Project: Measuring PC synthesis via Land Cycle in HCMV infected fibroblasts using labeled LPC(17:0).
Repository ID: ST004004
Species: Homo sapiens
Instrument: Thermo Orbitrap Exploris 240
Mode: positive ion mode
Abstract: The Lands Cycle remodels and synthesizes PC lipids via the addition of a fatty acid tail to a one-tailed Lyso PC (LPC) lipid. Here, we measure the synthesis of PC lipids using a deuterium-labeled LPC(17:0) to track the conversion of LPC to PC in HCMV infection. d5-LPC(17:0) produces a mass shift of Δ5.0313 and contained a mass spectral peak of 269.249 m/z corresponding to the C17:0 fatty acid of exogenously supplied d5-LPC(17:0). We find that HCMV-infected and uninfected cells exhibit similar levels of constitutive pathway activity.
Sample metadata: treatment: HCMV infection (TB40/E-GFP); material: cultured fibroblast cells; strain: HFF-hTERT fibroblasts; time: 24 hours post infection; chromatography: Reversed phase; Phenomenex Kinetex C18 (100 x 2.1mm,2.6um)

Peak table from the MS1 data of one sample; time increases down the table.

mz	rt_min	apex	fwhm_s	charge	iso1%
953.8349	11.50	1.6e5	9	-	-
435.3217	11.50	6.5e4	71	-	-
758.6804	11.51	1.4e5	4	1	56
730.6488	11.51	8.9e4	4	-	-
529.4138	11.51	7.4e4	19	-	-
841.6666	11.52	3.9e5	7	1	49
709.5313	11.52	1.4e5	5	1	71
924.8359	11.52	1.3e5	7	1	63
862.7843	11.54	5.3e5	7	1	56
893.6803	11.54	7.8e4	5	-	-
995.7876	11.54	6.6e4	3	-	-
1498.4101	11.55	1.3e5	5	1	133
549.4875	11.55	1.1e5	7	1	49
420.2188	11.55	6.7e4	35	-	-
994.7844	11.55	6.4e4	4	-	-
944.7690	11.55	5.6e4	8	-	-
563.5759	11.56	2.7e5	5	1	29
580.6025	11.56	1.6e5	9	1	35
585.5577	11.56	1.2e5	3	-	-
642.3421	11.56	7.4e4	36	-	-
631.5422	11.58	1.4e5	5	1	49
780.6344	11.58	7.1e4	5	-	-
710.6805	11.58	5.8e4	3	-	-
399.3378	11.58	5.7e4	9	-	-
920.7686	11.59	1.9e5	7	1	58
882.7530	11.59	1.2e5	5	1	50
792.8156	11.59	9.5e4	4	-	-
1004.8628	11.59	8.0e4	8	1	56
613.1812	11.59	5.7e4	20	-	-
850.7844	11.61	4.9e5	7	1	51
722.6803	11.61	3.9e5	5	1	58
829.6670	11.61	3.1e5	9	1	47
638.5866	11.61	1.9e5	5	1	49
611.5733	11.61	1.5e5	5	1	56
589.5916	11.62	4.5e5	5	1	37
606.6182	11.62	4.1e5	5	1	41
664.6024	11.62	2.7e5	7	1	42
970.7846	11.62	1.3e5	6	1	69
659.5158	11.62	8.9e4	5	-	-
708.6648	11.62	6.7e4	5	-	-
669.5577	11.63	2.3e5	8	1	57
748.6957	11.63	1.7e5	9	-	-
851.7084	11.65	6.7e5	11	1	56
858.7530	11.65	2.4e5	11	1	70
888.8001	11.65	1.9e5	11	1	67
690.7117	11.65	6.2e4	5	-	-
867.6825	11.66	1.5e5	8	1	71
425.1742	11.66	1.2e5	149	-	-
749.6990	11.67	1.1e5	7	-	-
863.7085	11.67	6.6e4	13	-	-
725.3654	11.67	6.2e4	16	-	-
750.5424	11.67	5.8e4	6	-	-
429.0887	11.67	5.7e4	42	-	-
893.6978	11.69	4.0e5	7	1	56
817.6671	11.69	3.0e5	4	1	51
852.8003	11.69	2.5e5	5	-	-
928.8310	11.69	2.1e5	7	1	73
946.7846	11.69	1.3e5	9	1	55
886.7833	11.69	7.8e4	5	-	-
575.5031	11.69	7.5e4	10	-	-
945.7120	11.69	7.5e4	5	-	-
529.4139	11.69	5.8e4	7	-	-
599.5032	11.69	5.8e4	6	-	-
838.7843	11.70	5.5e5	5	1	58
914.8156	11.70	4.6e5	8	1	66
908.7685	11.70	2.3e5	7	1	88
523.4719	11.70	1.4e5	4	-	-
996.7999	11.70	8.2e4	5	1	94
913.7237	11.70	6.7e4	4	-	-
877.8033	11.72	1.8e5	11	-	-
855.6823	11.72	1.6e5	9	1	58
900.8356	11.72	1.2e5	7	1	67
632.6334	11.72	8.8e4	4	-	-
993.8661	11.72	8.7e4	6	-	-
720.4100	11.72	6.6e4	16	-	-
788.6153	11.72	6.4e4	14	-	-
335.2791	11.72	6.0e4	60	-	-
447.1561	11.72	5.7e4	44	-	-
796.6959	11.73	2.7e5	5	1	79
698.6801	11.73	2.1e5	4	1	59
787.5604	11.73	1.7e5	3	-	-
1316.1275	11.73	1.5e5	3	1	116
614.5867	11.73	1.3e5	4	-	-
371.3155	11.73	7.2e4	32	-	-
741.6286	11.74	5.3e5	5	1	50
770.6796	11.74	3.7e5	5	1	43
697.5910	11.74	2.9e5	4	1	45
1411.2015	11.74	2.2e5	4	1	100
1416.1578	11.74	1.9e5	5	1	128
728.6332	11.74	1.6e5	3	-	-
729.6367	11.74	1.4e5	3	-	-
770.6435	11.74	1.1e5	3	-	-
517.2195	11.74	5.5e4	33	-	-
884.7685	11.76	2.4e5	11	-	-
1109.8494	11.76	1.0e5	4	1	63
490.3890	11.76	6.8e4	23	-	-
1524.2943	11.76	5.6e4	4	-	-
415.2114	11.77	8.0e4	12	-	-
467.1652	11.77	7.5e4	12	-	-
410.3476	11.77	7.0e4	38	-	-
919.7134	11.78	5.5e5	6	1	63
925.7951	11.78	4.0e5	6	1	62
971.7275	11.78	1.4e5	7	-	-
964.7374	11.78	1.2e5	16	1	78
713.6477	11.78	9.8e4	10	-	-
661.4922	11.78	5.5e4	16	-	-
926.8518	11.80	3.2e5	7	1	75
1572.4284	11.80	1.6e5	3	1	117
912.8003	11.80	9.1e4	6	-	-
827.7845	11.80	8.0e4	6	-	-
935.7876	11.80	6.8e4	7	-	-
577.5914	11.81	1.9e5	4	-	-
1027.9729	11.81	1.6e5	5	1	57
1012.9619	11.81	1.4e5	5	1	69
885.7720	11.81	1.1e5	11	-	-
948.8346	11.81	1.0e5	9	1	50
1048.8312	11.81	6.4e4	14	-	-
302.3052	11.81	6.2e4	7	-	-
1268.1267	11.82	5.6e5	5	1	88
661.5316	11.82	3.4e5	5	1	57
1263.1712	11.82	3.0e5	3	1	108
710.6802	11.82	2.8e5	6	1	63
1450.2789	11.82	2.6e5	4	1	86
682.6489	11.82	2.5e5	5	1	36
594.6181	11.82	1.1e5	9	-	-
896.6991	11.82	9.3e4	6	-	-
1891.6972	11.82	8.1e4	3	-	-
984.8001	11.82	7.5e4	3	-	-
527.3195	11.82	7.5e4	31	-	-
722.6803	11.82	7.2e4	3	-	-
470.3686	11.82	7.2e4	7	-	-
626.2326	11.82	6.7e4	13	-	-
939.8183	11.82	6.6e4	9	-	-
563.4134	11.82	6.3e4	22	-	-
228.2321	11.82	5.7e4	7	-	-
843.6821	11.84	4.3e5	7	1	61
1319.1456	11.84	1.7e5	4	-	-
549.4875	11.84	1.3e5	11	-	-
1318.1419	11.84	1.2e5	3	-	-
1314.1901	11.84	1.2e5	3	-	-
934.7840	11.84	1.1e5	11	-	-
895.6958	11.84	9.6e4	6	-	-
912.6859	11.84	9.2e4	6	-	-
1313.1870	11.84	8.6e4	4	-	-
610.4099	11.84	8.4e4	52	-	-
550.4908	11.84	7.8e4	6	-	-
881.6981	11.84	6.3e4	11	-	-
762.2164	11.84	6.2e4	15	-	-
587.4556	11.84	5.6e4	20	-	-
760.6957	11.85	2.8e5	4	1	53
711.5469	11.85	2.1e5	5	1	73
732.6646	11.85	1.7e5	5	1	69
603.6072	11.85	8.1e4	9	-	-
954.8667	11.85	6.7e4	7	-	-
551.5031	11.87	1.5e5	10	-	-
620.6334	11.87	9.2e4	9	-	-
869.6980	11.88	3.5e5	9	1	66
927.7393	11.88	2.7e5	6	1	69
865.7240	11.88	2.6e5	13	1	52
943.7139	11.88	7.5e4	4	1	76
1006.8783	11.89	5.6e5	6	1	61
420.2187	11.89	6.5e4	30	-	-
852.7998	11.91	5.0e5	4	1	58
831.6828	11.91	2.0e5	6	1	60
992.8620	11.91	1.4e5	6	1	56
737.5625	11.92	6.1e5	5	1	49
758.6799	11.92	5.7e5	5	1	50
772.6957	11.92	2.2e5	4	1	42
537.4875	11.92	1.1e5	12	-	-
960.8002	11.92	8.2e4	7	-	-
965.8340	11.92	7.8e4	4	-	-
451.3611	11.92	7.8e4	74	-	-
730.6490	11.92	7.3e4	4	-	-
937.8934	11.92	6.9e4	5	-	-
579.4019	11.92	6.3e4	46	-	-
697.5890	11.93	3.3e5	4	1	62
692.6337	11.93	2.9e5	5	1	54
776.7275	11.93	2.7e5	4	1	54
743.6442	11.93	2.6e5	4	1	55
798.7113	11.93	2.0e5	5	-	-
1370.1735	11.93	1.4e5	3	1	105
699.6067	11.93	1.0e5	4	-	-
789.5759	11.93	9.4e4	3	-	-
312.3260	11.93	7.3e4	62	-	-
736.6961	11.95	4.4e5	5	1	57
678.6179	11.95	2.3e5	4	1	37
762.7113	11.95	2.0e5	5	1	62
683.5731	11.95	1.2e5	4	-	-
722.6802	11.95	1.0e5	5	-	-
684.5766	11.95	9.7e4	4	-	-
286.3014	11.95	9.4e4	85	-	-
687.5469	11.96	3.7e5	5	1	57
708.6646	11.96	3.1e5	4	1	47
1320.1583	11.96	1.7e5	4	1	116
1316.2067	11.96	1.3e5	4	-	-
748.6954	11.96	1.2e5	4	-	-
569.3663	11.96	9.9e4	36	-	-
972.8000	11.96	9.9e4	16	1	71
575.5032	11.96	9.7e4	15	-	-
1315.2036	11.96	9.3e4	3	-	-
